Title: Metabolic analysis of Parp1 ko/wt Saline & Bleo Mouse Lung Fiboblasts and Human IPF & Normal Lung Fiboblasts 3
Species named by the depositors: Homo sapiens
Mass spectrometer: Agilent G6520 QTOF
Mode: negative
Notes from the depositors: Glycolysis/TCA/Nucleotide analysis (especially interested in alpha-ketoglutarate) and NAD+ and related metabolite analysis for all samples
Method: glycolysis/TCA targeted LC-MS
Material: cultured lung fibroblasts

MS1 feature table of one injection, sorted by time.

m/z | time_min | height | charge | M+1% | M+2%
447.064 | 1.92 | 2.8e3 | 1 | 43 | 29
227.024 | 1.92 | 2.3e3 | - | - | -
341.072 | 1.92 | 1.5e3 | - | - | -
445.081 | 1.92 | 1.2e3 | - | - | -
626.346 | 1.92 | 9.1e2 | - | - | -
285.043 | 1.92 | 8.3e2 | - | - | -
521.082 | 1.92 | 7.3e2 | - | - | -
789.555 | 1.93 | 3.0e3 | - | - | -
357.014 | 1.93 | 2.4e3 | - | - | -
301.034 | 1.93 | 1.5e3 | - | - | -
299.182 | 1.93 | 1.1e3 | - | - | -
800.161 | 1.93 | 9.6e2 | - | - | -
424.072 | 1.93 | 7.9e2 | - | - | -
267.054 | 1.95 | 1.3e3 | - | - | -
874.178 | 1.95 | 1.2e3 | - | - | -
807.578 | 1.95 | 1.2e3 | - | - | -
358.012 | 1.95 | 1.1e3 | - | - | -
743.515 | 1.95 | 1.1e3 | - | - | -
505.051 | 1.95 | 9.2e2 | - | - | -
1163.260 | 1.97 | 2.7e3 | 1 | 110 | -
206.996 | 1.97 | 1.2e3 | - | - | -
318.073 | 1.97 | 1.2e3 | - | - | -
800.564 | 1.97 | 9.5e2 | - | - | -
878.611 | 1.97 | 8.6e2 | - | - | -
349.053 | 1.97 | 7.1e2 | - | - | -
802.577 | 1.98 | 2.6e3 | - | - | -
890.588 | 1.98 | 1.7e3 | 1 | 52 | -
897.636 | 1.98 | 1.4e3 | - | - | -
880.624 | 1.98 | 8.0e2 | - | - | -
850.597 | 2.00 | 2.8e3 | 1 | 49 | -
169.036 | 2.00 | 1.2e3 | - | - | -
852.606 | 2.02 | 3.1e3 | 1 | 51 | 69
742.527 | 2.02 | 2.6e3 | - | - | -
744.552 | 2.02 | 2.4e3 | 1 | 46 | -
830.600 | 2.02 | 1.5e3 | - | - | -
749.531 | 2.03 | 2.8e3 | - | - | -
687.547 | 2.03 | 2.5e3 | - | - | -
780.564 | 2.03 | 2.4e3 | 1 | 44 | -
896.630 | 2.03 | 2.3e3 | - | - | -
803.588 | 2.03 | 1.6e3 | - | - | -
